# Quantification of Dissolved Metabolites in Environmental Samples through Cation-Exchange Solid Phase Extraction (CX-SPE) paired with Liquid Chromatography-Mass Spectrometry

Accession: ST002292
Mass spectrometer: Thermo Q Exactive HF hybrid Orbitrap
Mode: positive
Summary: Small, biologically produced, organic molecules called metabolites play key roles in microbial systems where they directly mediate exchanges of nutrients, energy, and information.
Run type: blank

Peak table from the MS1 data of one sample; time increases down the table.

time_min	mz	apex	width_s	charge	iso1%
8.73	155.054	4.9e4	14	-	-
8.73	407.050	2.3e4	119	-	-
8.73	93.034	2.3e4	36	-	-
8.73	397.398	2.1e4	39	-	-
8.73	429.198	2.1e4	7	-	-
8.73	272.152	2.0e4	7	-	-
8.73	318.301	1.6e4	21	-	-
8.74	152.057	2.8e4	15	-	-
8.74	351.991	1.8e4	12	-	-
8.76	177.036	2.2e4	6	-	-
8.77	179.064	2.3e4	94	-	-
8.77	235.913	1.6e4	13	-	-
8.77	281.150	1.4e4	8	-	-
8.77	211.867	1.4e4	13	-	-
8.79	144.077	1.2e5	4	-	-
8.79	141.066	1.2e5	5	-	-
8.79	151.087	1.1e5	4	-	-
8.79	115.123	1.1e5	6	-	-
8.79	120.056	1.0e5	6	-	-
8.79	155.082	1.0e5	9	-	-
8.79	160.108	9.8e4	5	-	-
8.79	252.145	9.7e4	4	-	-
8.79	230.140	9.6e4	4	-	-
8.79	273.146	9.4e4	4	-	-
8.79	244.119	8.7e4	4	-	-
8.79	215.103	8.6e4	5	-	-
8.79	96.081	8.1e4	4	-	-
8.79	239.150	8.0e4	6	-	-
8.79	84.081	7.1e4	4	-	-
8.79	148.097	7.0e4	15	-	-
8.79	93.045	6.8e4	271	-	-
8.79	244.132	5.6e4	13	-	-
8.79	289.176	5.1e4	5	-	-
8.79	84.045	4.9e4	4	-	-
8.81	256.107	3.3e4	11	-	-
8.82	420.108	3.0e4	8	-	-
8.82	124.040	2.3e4	140	-	-
8.82	120.081	2.1e4	15	-	-
8.82	149.060	1.8e4	14	-	-
8.82	89.060	1.5e4	9	-	-
8.82	154.086	1.4e4	6	-	-
8.84	272.144	9.6e4	182	-	-
8.84	105.045	9.1e4	9	-	-
8.84	183.965	6.1e4	10	-	-
8.84	395.053	5.6e4	10	-	-
8.84	105.074	5.5e4	181	-	-
8.84	131.163	2.7e4	69	-	-
8.84	91.042	2.6e4	80	-	-
8.84	353.207	2.2e4	101	-	-
8.84	229.199	2.2e4	36	-	-
8.84	212.323	1.6e4	31	-	-
8.84	153.074	1.6e4	18	-	-
8.84	680.480	1.4e4	10	-	-
8.85	180.102	4.9e4	18	-	-
8.85	606.140	4.5e4	10	-	-
8.85	97.051	2.3e4	10	-	-
8.85	252.025	2.1e4	13	-	-
8.85	152.071	1.9e4	17	-	-
8.85	257.165	1.6e4	7	-	-
8.85	126.086	1.5e4	7	-	-
8.87	411.260	2.6e4	9	-	-
8.87	298.176	2.1e4	14	-	-
8.88	103.087	1.1e5	4	-	-
8.88	106.053	4.9e4	8	-	-
8.88	521.216	3.3e4	99	-	-
8.88	421.048	2.0e4	11	-	-
8.88	144.081	1.9e4	12	-	-
8.88	336.147	1.8e4	8	-	-
8.88	398.125	1.7e4	16	-	-
8.88	112.040	1.4e4	9	-	-
8.88	416.373	1.4e4	8	-	-
8.90	379.591	2.9e4	11	-	-
8.90	170.118	2.1e4	75	-	-
8.90	315.301	1.9e4	19	-	-
8.91	193.002	2.1e4	44	-	-
8.91	76.076	2.1e4	45	-	-
8.91	202.180	1.8e4	16	-	-
8.91	452.322	1.7e4	17	-	-
8.91	335.158	1.6e4	13	-	-
8.91	108.045	1.5e4	25	-	-
8.91	261.160	1.4e4	10	-	-
8.93	148.112	2.2e4	10	-	-
8.93	222.113	1.9e4	8	-	-
8.93	153.102	1.8e4	8	-	-
8.93	247.166	1.5e4	7	-	-
8.95	179.035	8.5e4	83	-	-
8.95	105.045	8.2e4	6	-	-
8.95	252.137	3.9e4	128	-	-
8.95	474.646	2.9e4	62	-	-
8.95	237.076	2.4e4	92	-	-
8.95	372.961	2.0e4	15	-	-
8.95	551.211	2.0e4	19	-	-
8.95	208.170	1.8e4	11	-	-
8.95	243.134	1.5e4	32	-	-
8.95	140.107	1.5e4	14	-	-
8.96	131.163	2.4e4	64	-	-
8.96	198.149	2.1e4	17	-	-
8.96	266.173	1.8e4	15	-	-
8.98	218.936	2.3e4	19	-	-
8.98	108.081	1.9e4	32	-	-
8.99	474.144	7.5e4	67	-	-
8.99	181.033	4.3e4	50	-	-
8.99	113.046	2.4e4	45	-	-
8.99	182.081	2.4e4	14	-	-
8.99	136.076	2.2e4	13	-	-
8.99	121.076	2.1e4	7	-	-
8.99	128.071	2.0e4	7	-	-
8.99	217.107	1.7e4	26	-	-
8.99	104.107	1.6e4	15	-	-
8.99	167.107	1.6e4	7	-	-
8.99	496.220	1.6e4	7	-	-
8.99	67.030	1.6e4	16	-	-
8.99	198.186	1.5e4	11	-	-
8.99	194.128	1.5e4	17	-	-
9.01	136.021	5.5e4	23	-	-
9.01	229.072	1.8e4	6	-	-
9.01	147.984	1.4e4	7	-	-
9.02	179.012	4.4e4	8	-	-
9.02	314.018	3.2e4	36	-	-
9.02	429.198	3.1e4	36	-	-
9.02	379.172	2.9e4	80	-	-
9.02	226.211	2.0e4	16	-	-
9.02	180.109	1.6e4	10	-	-
9.04	475.143	5.2e4	49	2	46
9.04	144.927	3.3e4	106	-	-
9.04	278.903	2.9e4	48	-	-
9.04	358.162	2.5e4	86	-	-
9.04	227.175	2.3e4	27	-	-
9.04	150.112	2.2e4	66	-	-
9.04	215.088	2.0e4	20	-	-
9.04	430.022	2.0e4	10	-	-
9.04	103.956	1.7e4	16	-	-
9.05	400.888	1.6e4	12	-	-
9.05	188.128	1.5e4	6	-	-
9.07	609.666	2.2e4	6	-	-
9.07	134.097	1.6e4	9	-	-
9.09	89.060	1.9e4	15	-	-
9.09	185.129	1.8e4	20	-	-
9.09	158.096	1.5e4	15	-	-
9.10	464.993	3.6e4	45	-	-
9.10	133.064	2.7e4	28	-	-
9.10	131.126	2.3e4	164	-	-
9.10	120.081	1.5e4	11	-	-
9.12	136.021	5.1e4	11	-	-
9.12	100.040	1.8e4	34	-	-
9.12	127.050	1.8e4	26	-	-
9.12	159.030	1.8e4	13	-	-
9.12	290.072	1.6e4	12	-	-
9.12	150.091	1.6e4	14	-	-
9.12	164.107	1.5e4	19	-	-
9.12	680.994	1.5e4	7	-	-
9.12	155.082	1.5e4	23	-	-
9.13	106.053	4.8e4	7	-	-
9.13	166.053	1.5e4	13	-	-
9.13	170.093	1.4e4	17	-	-
9.15	714.211	1.7e4	34	-	-
9.15	304.176	1.7e4	21	-	-
9.15	438.179	1.4e4	13	-	-
9.16	315.158	4.2e4	127	-	-
9.16	369.102	4.0e4	19	-	-
9.16	369.599	3.2e4	24	-	-
9.16	158.081	3.2e4	50	-	-
9.16	317.171	2.8e4	99	-	-
9.16	154.087	2.2e4	38	-	-
9.16	284.197	2.1e4	5	-	-
9.16	239.149	2.0e4	16	-	-
9.16	312.041	1.9e4	15	-	-
9.16	506.123	1.8e4	7	-	-
9.16	176.139	1.8e4	91	-	-
9.16	504.623	1.7e4	14	-	-
9.16	244.134	1.7e4	10	-	-
9.16	298.176	1.7e4	11	-	-
9.16	257.165	1.6e4	12	-	-
9.18	123.081	2.2e4	158	-	-
9.18	591.060	2.0e4	11	-	-
9.18	89.035	1.9e4	18	-	-
9.18	166.086	1.8e4	9	-	-
9.20	368.601	5.0e4	30	-	-
9.20	161.092	2.2e4	15	-	-
9.20	183.102	1.6e4	8	-	-
9.20	126.086	1.4e4	14	-	-
9.21	308.010	3.1e4	13	-	-
9.21	225.132	2.6e4	12	-	-
9.21	590.062	2.1e4	11	-	-
9.21	411.947	2.0e4	11	-	-
9.21	457.536	2.0e4	13	-	-
9.21	105.034	1.4e4	12	-	-
9.23	407.953	6.5e4	14	-	-
9.23	621.038	3.7e4	15	-	-
9.23	533.102	3.4e4	19	-	-
9.23	619.041	3.2e4	15	-	-
9.23	455.538	2.3e4	13	-	-
9.23	122.060	2.3e4	31	-	-
9.23	428.556	2.2e4	12	-	-
9.23	109.102	2.2e4	49	-	-
9.23	152.071	2.1e4	38	-	-
9.23	98.097	1.8e4	7	-	-
9.23	118.111	1.6e4	13	-	-
9.23	365.968	1.4e4	7	-	-
9.23	152.118	1.3e4	14	-	-
